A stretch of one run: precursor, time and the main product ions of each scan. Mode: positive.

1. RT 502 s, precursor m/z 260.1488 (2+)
225.112:100 179.107:81 165.091:41 119.086:41 91.055:29 207.102:25 243.123:20 137.096:12 189.091:11 161.096:9 133.101:7 105.071:5

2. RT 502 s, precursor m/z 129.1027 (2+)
84.082:100 129.103:30 86.061:14 84.045:12 69.034:10 58.066:6 56.050:5 56.014:4

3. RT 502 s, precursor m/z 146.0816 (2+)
100.076:100 146.081:96 118.065:46 128.071:35 91.055:16 82.066:14 78.859:7 99.481:6 82.404:5 96.215:5 79.024:5 82.579:5 78.938:5 72.429:5

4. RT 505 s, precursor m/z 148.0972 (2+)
130.087:100 148.097:74 84.082:36 102.092:33 104.071:16 86.097:8 74.061:8 58.066:8 89.048:7 70.066:7 74.007:6 71.074:5 86.061:4

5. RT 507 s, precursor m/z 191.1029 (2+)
74.061:100 120.066:53 150.058:50 56.050:39 104.053:35 133.032:33 173.092:20 191.101:14 61.012:14 102.056:9 130.050:8

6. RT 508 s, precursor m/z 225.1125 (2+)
179.107:100 119.086:99 165.091:71 91.055:65 161.096:46 137.096:31 133.101:23 105.070:14 117.070:12 67.055:11 189.091:11 207.102:10 79.055:8 147.081:8

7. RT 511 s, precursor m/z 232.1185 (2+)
232.117:100 186.113:92 86.097:83 214.108:73 168.102:41 132.102:30 101.024:27 100.040:17 73.029:16 130.050:7 69.071:7 86.356:6 70.066:6 55.019:5

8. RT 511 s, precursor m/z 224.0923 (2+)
124.040:100 101.060:27 224.092:27 96.045:24 55.055:14 83.050:5 59.050:4

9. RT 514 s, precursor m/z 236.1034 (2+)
236.103:100 218.092:22 150.066:10 162.066:4 149.058:4 86.097:4 108.045:3 87.100:2 69.034:2 176.045:2 200.084:2 200.091:2 87.045:1 80.050:1

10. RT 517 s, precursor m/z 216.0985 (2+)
216.099:100 74.061:16 56.050:6 87.056:5 70.066:4 116.071:4 101.060:3 87.045:3 188.103:3 180.066:3 162.056:2 55.055:2 198.089:2 72.045:1

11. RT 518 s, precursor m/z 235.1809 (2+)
86.097:100 235.181:45 58.066:6

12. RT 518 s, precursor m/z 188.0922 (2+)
128.071:100 146.060:86 188.092:62 118.065:35 82.066:29 70.066:17 142.086:16 130.086:15 144.081:14 99.045:13 143.074:11 91.055:11 152.071:10 71.069:10

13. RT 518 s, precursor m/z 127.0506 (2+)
81.045:100 127.050:29

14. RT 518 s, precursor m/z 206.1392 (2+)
189.112:100 189.074:71 99.045:69 188.092:46 162.076:38 90.056:26 69.034:23 171.102:23 98.061:19 125.096:17 160.097:15 116.071:13 119.069:12 97.102:7

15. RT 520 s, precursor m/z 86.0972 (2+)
86.097:100 69.071:53 57.058:15 58.066:4 79.066:4 79.017:3 82.480:3 75.792:3 56.050:3 90.431:3 82.509:3 79.115:3 54.124:2 78.964:2

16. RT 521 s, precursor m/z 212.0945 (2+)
212.095:100 87.045:6 108.045:6 126.055:5 194.081:4 58.066:4 72.082:3 123.011:2 90.092:2 88.076:1 168.069:1 59.050:1 80.050:1

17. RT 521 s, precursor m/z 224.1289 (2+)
224.128:100 106.066:46 124.040:42 124.076:41 101.060:32 55.055:21 96.045:13 83.050:7 59.050:7 94.066:5 206.102:4 77.941:2 179.038:2

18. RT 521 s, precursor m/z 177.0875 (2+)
71.050:100 70.066:53 131.081:35 160.061:23 134.081:15 177.086:14 114.055:13 117.055:11 88.076:8

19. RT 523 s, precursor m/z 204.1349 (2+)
204.136:100 138.055:17 144.066:12 90.092:9 186.077:9 71.050:8 158.129:8 126.055:7 55.055:6 168.066:5 71.061:5 134.082:5 73.066:5 158.082:4

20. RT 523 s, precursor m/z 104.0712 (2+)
58.066:100 104.071:35 61.012:22 86.061:17 56.050:6 72.293:6 87.045:5 78.790:5 75.403:5 78.713:4 82.247:4 86.029:4 86.178:4 75.407:4

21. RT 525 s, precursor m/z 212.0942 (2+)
212.095:100 87.045:9 108.045:9 126.055:9 194.081:5 58.066:4 72.081:3 123.011:3 90.092:2 80.050:1 59.050:1 88.077:1 168.068:1

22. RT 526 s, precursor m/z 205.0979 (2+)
188.071:100 146.060:25 118.065:21 144.081:7 159.092:6 143.073:6 115.055:4

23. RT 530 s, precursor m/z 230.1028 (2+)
230.104:100 122.060:28 212.090:22 166.086:17 182.081:17 194.080:6 138.055:6 153.079:5 109.053:3 74.061:3 87.045:3 86.061:3 70.066:2 94.066:2

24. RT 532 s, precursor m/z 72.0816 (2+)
72.082:100 55.055:40 57.058:11

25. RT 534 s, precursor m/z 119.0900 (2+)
73.085:100 72.082:26 56.058:17 55.055:4

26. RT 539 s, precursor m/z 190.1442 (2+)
190.144:100 55.055:13 172.133:12 154.123:9 101.060:8 72.082:6 90.092:4 100.076:3 144.102:3 73.066:3 70.066:2 82.066:2 84.082:2 56.050:2

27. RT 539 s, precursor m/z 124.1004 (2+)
77.092:100 59.069:18

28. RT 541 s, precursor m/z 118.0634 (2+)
72.082:100 55.055:14

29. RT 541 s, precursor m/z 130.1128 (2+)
84.082:100

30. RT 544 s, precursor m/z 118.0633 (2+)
72.082:100 55.055:17

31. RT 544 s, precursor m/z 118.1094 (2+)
72.082:100 55.055:15

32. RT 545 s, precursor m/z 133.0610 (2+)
115.051:100 90.056:84 87.100:33 73.040:29 72.045:22 85.085:10 86.097:7 72.081:7 85.694:5 78.397:5 133.062:5 61.012:5 78.736:5 89.564:5

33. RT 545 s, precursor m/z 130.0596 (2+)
84.081:100

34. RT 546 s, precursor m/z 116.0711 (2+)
70.066:100 116.071:28

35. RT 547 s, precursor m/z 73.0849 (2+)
56.059:100 73.085:76 58.062:20 55.055:8 57.058:7 54.043:5

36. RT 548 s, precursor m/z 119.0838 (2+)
73.085:100 72.082:28 56.058:18 55.055:6

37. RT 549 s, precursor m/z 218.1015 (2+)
130.050:100 148.061:76 84.045:63 102.055:23 84.082:15 218.103:13 71.050:13 130.106:12 85.085:12 172.097:9 129.103:8 148.116:7 201.087:5 56.051:5

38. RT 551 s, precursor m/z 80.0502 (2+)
80.050:100 53.040:2

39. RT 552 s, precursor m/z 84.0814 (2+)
84.081:100 56.050:16 55.055:3 77.744:1 96.224:1 78.895:1 67.055:1 72.189:1 86.142:1

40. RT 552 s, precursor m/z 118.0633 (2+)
72.082:100 55.055:16

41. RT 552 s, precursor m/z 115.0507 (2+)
73.040:100 115.050:71 70.029:23 55.019:21 72.045:19 98.024:17 61.041:8 72.529:4

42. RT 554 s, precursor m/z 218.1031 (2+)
130.050:100 148.061:80 84.045:69 102.056:22 218.102:18 84.081:15 71.050:13 85.085:13 200.107:12 130.106:11 201.088:9 129.103:7 172.097:7 56.050:5

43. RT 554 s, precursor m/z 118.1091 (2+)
72.082:100 55.055:14

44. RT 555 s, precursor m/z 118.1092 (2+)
72.082:100 55.055:15

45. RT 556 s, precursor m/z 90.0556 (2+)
72.082:100 90.056:68 73.085:57 72.045:20 86.353:17 72.828:14 75.964:14 79.301:13 82.836:12 79.384:12 79.223:11 69.865:11 79.218:11 67.100:11

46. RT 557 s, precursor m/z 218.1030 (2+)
130.050:100 84.045:74 148.061:70 218.101:27 102.055:22 200.105:21 201.087:20 130.106:17 84.082:17 85.085:13 71.050:13 172.097:12 90.055:11 129.102:8

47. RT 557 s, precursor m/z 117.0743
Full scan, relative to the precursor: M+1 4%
71.069:100 117.074:35 70.066:26

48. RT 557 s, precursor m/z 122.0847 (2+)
75.076:100 122.085:30

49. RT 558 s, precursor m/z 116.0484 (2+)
70.066:100

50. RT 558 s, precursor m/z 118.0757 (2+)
72.082:100 55.055:15

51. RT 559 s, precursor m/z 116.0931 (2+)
70.066:100

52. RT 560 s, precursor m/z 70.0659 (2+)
70.066:100 68.050:2

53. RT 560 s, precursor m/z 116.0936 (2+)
70.066:100

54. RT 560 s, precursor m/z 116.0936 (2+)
70.066:100

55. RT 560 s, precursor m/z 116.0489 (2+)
70.066:100

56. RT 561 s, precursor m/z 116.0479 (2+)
70.066:100

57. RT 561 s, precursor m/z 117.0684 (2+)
71.069:100 70.066:28

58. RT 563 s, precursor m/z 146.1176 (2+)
146.118:100 101.060:35 55.055:23 128.107:13 84.082:12 83.050:8 59.050:6

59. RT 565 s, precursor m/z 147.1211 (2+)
147.121:100 102.064:26 129.111:13 56.059:12 101.060:12 55.055:10 85.085:7 84.082:4 84.053:4 59.050:3 60.053:3 119.050:2 83.050:1 78.588:1

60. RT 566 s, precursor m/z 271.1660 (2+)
271.165:100 55.055:6 94.066:2 70.066:2 80.050:2 154.087:1 82.066:1 108.081:1 59.050:1 71.061:1 98.097:1 144.102:1 136.076:1 107.878:1

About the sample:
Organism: Homo sapiens
Acquired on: Thermo Q Exactive HF hybrid Orbitrap
Sample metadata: material: feces; clinical group: peanut allergic; allergic infant: Allergic 8 yrs; chromatography: HILIC; SeQuant ZIC-pHILIC (150 x 2.1 mm,5um)
Title: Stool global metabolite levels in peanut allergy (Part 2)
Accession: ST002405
